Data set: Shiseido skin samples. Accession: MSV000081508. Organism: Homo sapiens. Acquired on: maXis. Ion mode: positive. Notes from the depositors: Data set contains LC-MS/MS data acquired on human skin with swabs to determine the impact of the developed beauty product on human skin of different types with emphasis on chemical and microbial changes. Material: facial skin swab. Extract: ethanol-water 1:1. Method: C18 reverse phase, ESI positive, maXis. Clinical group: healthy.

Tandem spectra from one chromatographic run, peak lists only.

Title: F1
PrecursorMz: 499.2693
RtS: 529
peaks:
- [160.965, 6]
- [162.906, 7]
- [166.083, 7]
- [235.896, 5]
- [284.813, 18]
- [305.979, 6]
- [314.880, 5]
- [328.110, 4]
- [346.813, 6]
- [386.343, 2]
- [396.756, 5]
- [419.350, 6]
- [446.718, 5]
- [455.879, 3]
- [485.755, 3]
- [497.369, 11]
- [499.270, 100]

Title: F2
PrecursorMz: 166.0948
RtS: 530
peaks:
- [83.058, 44]
- [124.086, 100]
- [125.080, 37]
- [126.055, 21]
- [139.094, 33]
- [148.089, 36]

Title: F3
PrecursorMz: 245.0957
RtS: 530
peaks:
- [124.089, 10]
- [164.081, 13]
- [175.124, 11]
- [186.884, 11]
- [245.099, 100]

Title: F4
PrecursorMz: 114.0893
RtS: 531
peaks:
- [114.067, 32]
- [114.090, 100]

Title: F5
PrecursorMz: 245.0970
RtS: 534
peaks:
- [179.975, 33]
- [218.167, 5]
- [245.100, 100]

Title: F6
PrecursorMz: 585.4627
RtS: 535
peaks:
- [95.087, 4]
- [199.094, 3]
- [200.931, 3]
- [218.890, 4]
- [256.159, 3]
- [307.199, 3]
- [336.967, 2]
- [362.822, 3]
- [465.176, 3]
- [491.317, 3]
- [544.880, 2]
- [579.081, 2]
- [583.307, 2]
- [583.489, 1]
- [585.469, 100]

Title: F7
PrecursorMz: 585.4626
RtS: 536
peaks:
- [110.068, 2]
- [123.080, 2]
- [195.141, 2]
- [239.123, 3]
- [253.195, 2]
- [256.152, 2]
- [258.889, 2]
- [281.243, 1]
- [353.221, 3]
- [416.775, 2]
- [438.736, 2]
- [471.347, 2]
- [499.347, 2]
- [514.830, 2]
- [515.366, 2]
- [520.716, 2]
- [522.955, 3]
- [578.414, 3]
- [582.404, 2]
- [583.418, 1]
- [583.477, 2]
- [585.469, 100]

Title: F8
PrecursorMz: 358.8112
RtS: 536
peaks:
- [190.901, 100]
- [205.157, 27]
- [257.887, 37]
- [357.151, 19]
- [357.220, 21]

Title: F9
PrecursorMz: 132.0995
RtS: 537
peaks:
- [86.100, 66]
- [90.506, 34]
- [108.516, 73]
- [108.726, 4]
- [109.515, 51]
- [111.017, 7]
- [111.523, 35]
- [132.102, 100]

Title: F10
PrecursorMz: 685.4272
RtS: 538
peaks:
- [85.101, 71]
- [88.915, 56]
- [97.062, 70]
- [117.089, 85]
- [132.982, 79]
- [151.093, 61]
- [169.044, 68]
- [190.900, 66]
- [281.140, 78]
- [293.824, 88]
- [345.148, 55]
- [390.750, 85]
- [437.304, 70]
- [442.217, 64]
- [452.737, 69]
- [458.746, 75]
- [496.265, 58]
- [515.364, 90]
- [542.330, 58]
- [670.468, 85]
- [682.580, 62]
- [683.501, 100]

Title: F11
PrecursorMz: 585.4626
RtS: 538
peaks:
- [199.924, 14]
- [238.906, 8]
- [266.871, 7]
- [275.081, 12]
- [281.286, 8]
- [283.233, 3]
- [303.246, 9]
- [309.136, 7]
- [314.157, 7]
- [340.827, 5]
- [433.014, 3]
- [564.906, 5]
- [582.909, 8]
- [585.470, 100]

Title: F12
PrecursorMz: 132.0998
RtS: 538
peaks:
- [86.119, 4]
- [132.101, 100]

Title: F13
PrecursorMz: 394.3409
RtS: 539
peaks:
- [107.966, 3]
- [250.163, 6]
- [275.938, 3]
- [279.086, 3]
- [322.256, 9]
- [323.352, 3]
- [325.285, 4]
- [335.183, 4]
- [336.275, 2]
- [347.019, 2]
- [373.835, 1]
- [377.005, 1]
- [392.216, 2]
- [394.347, 100]

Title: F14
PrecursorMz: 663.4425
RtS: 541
peaks:
- [157.078, 10]
- [242.142, 9]
- [252.046, 7]
- [282.274, 7]
- [327.076, 33]
- [328.078, 9]
- [342.997, 12]
- [383.138, 38]
- [384.152, 15]
- [390.238, 7]
- [439.208, 22]
- [440.198, 15]
- [447.292, 7]
- [458.227, 10]
- [495.267, 72]
- [496.266, 13]
- [497.261, 8]
- [551.326, 48]
- [587.421, 7]
- [607.381, 12]
- [608.407, 13]
- [663.450, 100]

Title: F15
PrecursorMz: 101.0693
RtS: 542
peaks:
- [100.114, 27]
- [101.069, 100]

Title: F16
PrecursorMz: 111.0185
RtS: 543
peaks:
- [110.070, 100]
- [111.054, 17]
- [111.074, 18]
- [111.091, 38]

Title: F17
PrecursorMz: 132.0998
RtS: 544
peaks:
- [86.095, 47]
- [101.009, 21]
- [101.871, 8]
- [117.959, 35]
- [132.100, 100]

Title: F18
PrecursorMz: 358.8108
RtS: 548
peaks:
- [111.077, 16]
- [137.133, 20]
- [163.080, 23]
- [190.901, 100]
- [191.904, 16]
- [208.911, 15]
- [209.911, 17]
- [356.277, 7]
- [357.220, 16]
- [357.262, 16]

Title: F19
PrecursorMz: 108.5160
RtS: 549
peaks:
- [100.511, 100]

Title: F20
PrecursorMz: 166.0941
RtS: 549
peaks:
- [125.065, 7]
- [166.094, 100]

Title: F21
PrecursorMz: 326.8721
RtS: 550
peaks:
- [90.975, 41]
- [158.960, 100]
- [188.083, 60]
- [192.868, 45]
- [215.886, 30]
- [227.181, 49]
- [233.900, 20]
- [240.868, 40]
- [241.912, 34]
- [258.889, 13]
- [261.888, 36]
- [279.904, 26]
- [281.903, 31]
- [325.321, 22]

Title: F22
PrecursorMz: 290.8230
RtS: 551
peaks:
- [184.873, 23]
- [254.212, 19]
- [260.839, 22]
- [288.854, 4]
- [289.127, 100]
- [289.192, 20]

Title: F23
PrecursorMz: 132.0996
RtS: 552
peaks:
- [86.095, 91]
- [98.005, 87]
- [98.959, 55]
- [100.014, 91]
- [111.020, 64]
- [112.015, 72]
- [115.963, 70]
- [123.041, 33]
- [132.103, 100]

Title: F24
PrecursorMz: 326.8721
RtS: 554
peaks:
- [90.980, 72]
- [120.990, 31]
- [158.964, 100]
- [168.915, 5]
- [176.971, 48]
- [178.926, 22]
- [190.895, 29]
- [192.902, 20]
- [233.901, 10]
- [256.886, 19]
- [261.815, 4]
- [261.894, 26]
- [262.006, 7]
- [262.949, 5]
- [279.894, 14]
- [279.917, 22]
- [325.229, 30]
- [325.256, 11]

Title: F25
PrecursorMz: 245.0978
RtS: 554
peaks:
- [109.973, 19]
- [124.086, 33]
- [144.971, 21]
- [203.987, 18]
- [204.097, 13]
- [217.118, 20]
- [245.099, 100]

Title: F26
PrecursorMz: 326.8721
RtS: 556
peaks:
- [158.964, 100]
- [223.118, 27]
- [236.137, 15]
- [243.883, 8]
- [261.893, 24]
- [281.902, 13]
- [325.272, 12]

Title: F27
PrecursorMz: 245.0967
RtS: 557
peaks:
- [124.081, 18]
- [134.113, 4]
- [179.981, 13]
- [185.081, 21]
- [204.106, 14]
- [245.100, 100]

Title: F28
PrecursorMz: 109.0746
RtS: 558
peaks:
- [99.527, 7]
- [109.075, 100]

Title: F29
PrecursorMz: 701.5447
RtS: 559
peaks:
- [135.086, 9]
- [173.151, 8]
- [175.131, 9]
- [206.904, 9]
- [232.192, 10]
- [233.179, 15]
- [299.058, 9]
- [331.205, 7]
- [357.058, 7]
- [365.169, 8]
- [480.819, 12]
- [534.941, 10]
- [549.382, 8]
- [592.871, 13]
- [621.411, 8]
- [656.602, 10]
- [664.424, 8]
- [697.601, 8]
- [698.644, 7]
- [698.866, 12]
- [699.993, 7]
- [701.552, 100]

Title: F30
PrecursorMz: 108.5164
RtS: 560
peaks:
- [107.967, 100]
- [108.077, 94]
- [108.345, 96]
